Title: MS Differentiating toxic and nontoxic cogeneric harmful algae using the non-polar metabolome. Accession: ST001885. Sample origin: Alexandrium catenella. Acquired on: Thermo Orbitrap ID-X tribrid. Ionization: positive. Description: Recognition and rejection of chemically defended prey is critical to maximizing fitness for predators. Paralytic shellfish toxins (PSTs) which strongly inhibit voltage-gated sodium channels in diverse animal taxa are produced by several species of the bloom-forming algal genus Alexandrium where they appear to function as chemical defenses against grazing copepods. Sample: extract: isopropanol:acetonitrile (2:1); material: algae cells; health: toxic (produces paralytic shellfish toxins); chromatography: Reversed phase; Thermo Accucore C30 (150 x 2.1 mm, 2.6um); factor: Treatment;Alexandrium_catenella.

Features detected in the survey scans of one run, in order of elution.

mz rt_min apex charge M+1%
151.035 0.73 1.3e6 - -
170.066 0.73 1.1e6 - -
259.129 0.74 6.0e5 - -
746.464 0.74 5.4e5 2 72
252.144 0.74 5.2e5 - -
694.422 0.74 4.4e5 2 84
194.060 0.74 3.3e6 1 11
299.160 0.74 3.2e6 1 17
180.102 0.74 2.4e6 1 12
227.139 0.74 2.2e6 1 13
174.149 0.74 2.1e6 1 11
213.091 0.74 1.4e6 - -
245.113 0.74 1.4e6 1 12
171.044 0.74 1.3e6 1 14
202.180 0.74 1.3e6 1 13
636.398 0.74 1.1e6 2 75
745.419 0.74 1.0e6 1 32
592.372 0.74 9.7e5 2 58
724.451 0.74 7.5e5 2 77
184.032 0.74 7.2e5 - -
445.288 0.74 6.6e5 2 49
181.108 0.74 5.7e5 - -
379.249 0.74 5.5e5 2 47
511.327 0.74 5.2e5 2 34
606.370 0.74 4.7e5 2 52
464.334 0.74 4.5e5 2 47
171.149 0.74 3.9e5 - -
569.314 0.75 3.5e6 1 29
613.341 0.75 2.7e6 1 33
657.367 0.75 2.2e6 1 31
701.393 0.75 1.5e6 1 36
680.425 0.75 1.2e6 2 59
153.034 0.75 1.1e6 - -
658.411 0.75 1.1e6 2 65
614.385 0.75 1.0e6 2 61
285.015 0.75 9.3e5 - -
702.438 0.75 8.2e5 2 75
789.445 0.75 8.0e5 1 28
423.275 0.75 7.4e5 - -
570.359 0.75 6.7e5 2 75
916.568 0.75 6.5e5 1 49
287.012 0.75 6.4e5 - -
210.992 0.75 6.3e5 - -
628.383 0.75 6.2e5 2 41
833.472 0.75 5.6e5 - -
548.346 0.75 5.3e5 2 46
526.333 0.75 5.2e5 2 32
324.973 0.75 4.9e5 - -
650.396 0.75 4.2e5 2 61
740.464 0.76 4.0e6 1 39
784.490 0.76 2.5e6 1 35
261.131 0.76 1.7e6 - -
828.516 0.76 1.5e6 1 33
401.262 0.76 9.0e5 - -
497.236 0.76 8.7e5 - -
415.254 0.76 8.4e5 1 29
221.021 0.76 8.2e5 - -
872.542 0.76 7.8e5 1 54
245.067 0.76 7.8e5 - -
335.002 0.76 7.7e5 - -
541.262 0.76 7.6e5 - -
585.288 0.76 7.4e5 - -
489.314 0.76 7.0e5 2 34
467.301 0.76 7.0e5 2 36
260.113 0.76 5.9e5 - -
333.005 0.76 5.4e5 - -
331.008 0.76 5.1e5 - -
629.314 0.76 4.9e5 - -
960.595 0.76 4.8e5 1 59
295.044 0.76 4.6e5 - -
241.079 0.76 4.4e5 - -
604.354 0.76 4.2e5 - -
736.433 0.76 4.1e5 - -
1004.621 0.76 3.9e5 - -
673.341 0.76 3.9e5 - -
701.494 0.77 3.6e6 1 28
407.225 0.77 3.1e6 1 20
300.202 0.77 2.9e6 1 15
371.228 0.77 2.5e6 1 23
341.037 0.77 2.0e6 1 19
495.278 0.77 1.7e6 - -
239.149 0.77 1.6e6 - -
539.304 0.77 1.2e6 - -
365.157 0.77 1.2e6 - -
352.066 0.77 1.1e6 - -
372.259 0.77 1.1e6 - -
627.356 0.77 1.0e6 - -
453.210 0.77 9.4e5 - -
217.105 0.77 8.7e5 - -
583.330 0.77 8.5e5 - -
409.183 0.77 7.9e5 - -
475.325 0.77 7.7e5 - -
416.285 0.77 6.3e5 - -
460.312 0.77 6.1e5 - -
465.046 0.77 5.5e5 - -
459.280 0.77 4.7e5 - -
592.390 0.77 4.5e5 - -
504.338 0.77 4.2e5 - -
321.131 0.77 4.1e5 - -
715.409 0.77 4.1e5 - -
